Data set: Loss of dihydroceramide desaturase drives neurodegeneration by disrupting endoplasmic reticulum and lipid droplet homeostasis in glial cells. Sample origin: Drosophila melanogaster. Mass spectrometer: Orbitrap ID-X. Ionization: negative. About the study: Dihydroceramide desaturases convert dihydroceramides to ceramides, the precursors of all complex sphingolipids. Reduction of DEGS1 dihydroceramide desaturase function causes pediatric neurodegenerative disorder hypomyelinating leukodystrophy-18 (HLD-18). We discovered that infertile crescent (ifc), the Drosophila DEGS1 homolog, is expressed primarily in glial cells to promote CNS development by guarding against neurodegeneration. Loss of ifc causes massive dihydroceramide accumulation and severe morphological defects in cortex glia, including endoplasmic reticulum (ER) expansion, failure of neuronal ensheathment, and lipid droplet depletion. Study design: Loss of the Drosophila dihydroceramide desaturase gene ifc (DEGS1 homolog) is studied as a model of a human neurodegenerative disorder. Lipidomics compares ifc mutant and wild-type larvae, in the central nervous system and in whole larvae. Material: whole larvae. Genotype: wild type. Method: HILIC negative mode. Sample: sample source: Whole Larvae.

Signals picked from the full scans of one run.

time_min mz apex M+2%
0.14 146.926 9.8e4 -
0.14 99.926 3.8e4 -
0.14 117.929 3.4e4 -
0.14 90.010 2.8e4 -
0.14 134.895 2.3e4 -
0.14 114.934 1.3e4 -
0.15 194.906 1.0e5 -
0.15 96.970 8.0e4 -
0.15 130.931 4.0e4 -
0.15 130.087 3.1e4 -
0.15 78.959 2.8e4 -
0.15 280.265 1.9e4 -
0.15 132.929 1.5e4 -
0.15 159.031 1.2e4 -
0.16 157.123 6.1e4 -
0.17 141.021 2.2e4 -
0.17 174.957 2.0e4 -
0.18 137.940 6.3e4 -
0.19 96.970 3.9e4 -
0.19 157.052 2.4e4 -
0.19 146.926 1.2e4 -
0.20 255.233 1.9e5 -
0.20 143.108 9.2e4 -
0.20 115.076 4.4e4 -
0.20 130.087 3.8e4 -
0.20 98.025 2.2e4 -
0.20 141.021 2.1e4 -
0.20 109.942 1.9e4 -
0.20 92.026 1.6e4 -
0.22 96.970 3.4e4 -
0.23 194.906 7.7e4 -
0.23 112.052 5.1e4 -
0.23 155.002 4.2e4 -
0.23 88.004 1.3e4 -
0.24 110.940 2.6e4 -
0.27 178.051 1.0e5 -
0.27 154.947 2.9e4 -
0.27 90.010 2.6e4 -
0.27 103.040 2.5e4 -
0.27 98.025 2.4e4 -
0.27 93.001 2.4e4 -
0.27 141.021 2.0e4 -
0.28 130.931 2.7e4 -
0.30 74.025 2.3e4 -
0.31 178.051 1.0e5 -
0.31 157.123 5.8e4 -
0.31 112.052 5.4e4 -
0.31 115.076 4.5e4 -
0.31 130.087 4.2e4 -
0.31 89.024 2.8e4 -
0.31 113.036 2.6e4 -
0.37 141.021 2.1e4 -
0.38 130.087 3.8e4 -
0.38 89.024 2.5e4 -
0.40 112.052 5.5e4 -
0.43 119.025 2.8e4 -
0.43 130.931 2.5e4 -
0.44 128.035 1.3e5 -
0.44 157.123 5.4e4 -
0.44 113.036 2.6e4 -
0.44 141.021 2.0e4 -
0.45 178.051 1.1e5 -
0.45 130.087 4.2e4 -
0.45 74.025 2.5e4 -
0.47 128.035 1.2e5 -
0.47 88.004 1.4e4 -
0.48 107.025 1.8e4 -
0.50 93.010 2.0e5 -
0.51 157.123 5.7e4 -
0.51 130.087 3.9e4 -
0.51 172.958 3.4e4 -
0.52 115.076 4.2e4 -
0.53 154.947 3.1e4 -
0.53 103.040 2.2e4 -
0.56 93.001 2.3e4 -
0.58 178.051 9.7e4 -
0.58 141.021 1.9e4 -
0.60 93.010 1.8e5 -
0.61 89.024 2.9e4 -
0.61 107.025 1.7e4 -
0.63 258.921 1.8e4 -
0.64 98.025 2.9e4 -
0.67 178.051 9.9e4 -
0.67 272.884 1.4e4 -
0.68 116.929 8.6e4 -
0.70 112.052 6.6e4 -
0.70 74.025 2.8e4 -
0.71 89.024 3.2e4 -
0.71 90.010 2.7e4 -
0.72 157.123 6.6e4 -
0.72 97.041 5.5e4 -
0.72 157.052 2.6e4 -
0.73 194.906 1.0e5 -
0.74 76.970 1.5e5 -
0.74 710.974 2.4e4 -
0.74 129.031 2.2e4 -
0.74 109.942 2.2e4 -
0.74 565.341 2.0e4 -
0.74 276.932 1.8e4 -
0.74 132.929 1.7e4 -
0.74 127.051 1.5e4 -
0.74 154.026 1.4e4 -
0.75 566.349 2.0e5 -
0.75 135.945 1.8e5 -
0.75 579.357 1.4e5 -
0.75 553.342 1.3e5 -
0.75 166.054 1.3e5 -
0.75 112.052 9.6e4 -
0.75 155.002 8.7e4 -
0.75 897.491 8.4e4 -
0.75 923.506 5.4e4 -
0.75 871.475 5.3e4 -
0.75 684.457 4.8e4 -
0.75 119.025 4.6e4 -
0.75 74.025 4.1e4 -
0.75 114.936 4.0e4 -
0.75 157.052 3.9e4 -
0.75 671.449 3.7e4 -
0.75 98.025 3.5e4 -
0.75 925.520 3.5e4 -
0.75 697.966 3.4e4 -
0.75 113.036 3.2e4 -
0.75 92.025 3.0e4 -
0.75 460.242 2.6e4 -
0.75 106.041 2.2e4 -
0.75 109.041 2.1e4 -
0.75 120.057 2.0e4 -
0.75 114.020 1.9e4 -
0.75 101.024 1.7e4 -
0.75 181.052 1.7e4 -
0.75 696.457 1.5e4 -
0.75 144.057 1.4e4 -
0.75 142.051 1.3e4 -
0.75 927.535 1.3e4 -
0.75 146.926 1.3e4 -
0.75 540.333 1.2e4 -
0.75 91.022 1.7e5 -
0.75 88.040 1.3e5 -
0.75 91.030 7.8e4 -
0.75 137.941 7.7e4 -
0.75 592.364 4.5e4 -
0.75 138.031 4.4e4 -
0.75 130.931 4.3e4 -
0.75 110.940 3.5e4 -
0.75 153.023 3.1e4 -
0.75 116.934 2.3e4 -
0.75 136.052 2.3e4 -
0.75 118.041 2.3e4 -
0.75 578.348 2.2e4 -
0.75 132.020 2.1e4 -
0.75 172.063 2.0e4 -
0.75 96.009 1.9e4 -
0.75 169.098 1.8e4 -
0.75 171.068 1.7e4 -
0.75 245.093 1.4e4 -
0.75 124.040 1.4e4 -
0.75 239.140 1.3e4 -
0.75 332.174 1.2e4 -
0.76 90.010 4.1e4 -
0.76 899.505 3.9e4 -
0.76 107.025 3.3e4 -
0.76 116.072 3.2e4 -
0.76 147.030 1.6e4 -
0.76 169.087 1.5e4 -
0.76 105.046 1.4e4 -
0.76 123.902 1.3e4 -
0.77 462.257 2.0e5 -
0.77 684.958 3.6e4 -
0.77 111.020 3.6e4 -
0.77 237.125 3.1e4 -
0.77 697.464 2.9e4 -
0.77 447.234 2.8e4 -
0.77 698.468 2.5e4 -
0.77 441.254 2.3e4 -
0.77 442.241 2.2e4 -
0.77 134.895 2.1e4 -
0.77 125.036 1.7e4 -
0.77 159.031 1.6e4 -
0.77 411.242 1.5e4 -
0.77 112.004 1.4e4 -
0.77 144.111 1.3e4 -
0.77 115.040 1.2e4 -
0.77 747.518 1.5e5 -
0.77 771.519 1.4e5 -
0.77 769.503 9.4e4 -
0.77 99.020 9.1e4 -
0.77 691.457 8.3e4 -
0.77 473.283 7.9e4 -
0.77 527.306 7.7e4 -
0.77 555.336 7.6e4 -
0.77 381.231 6.1e4 -
0.77 95.980 6.1e4 -
0.77 114.056 5.7e4 -
0.77 96.977 4.9e4 -
0.77 103.040 4.0e4 -
0.77 121.041 3.8e4 -
0.77 611.399 3.5e4 -
0.77 116.025 3.4e4 -
0.77 653.303 2.9e4 -
0.77 425.258 2.7e4 -
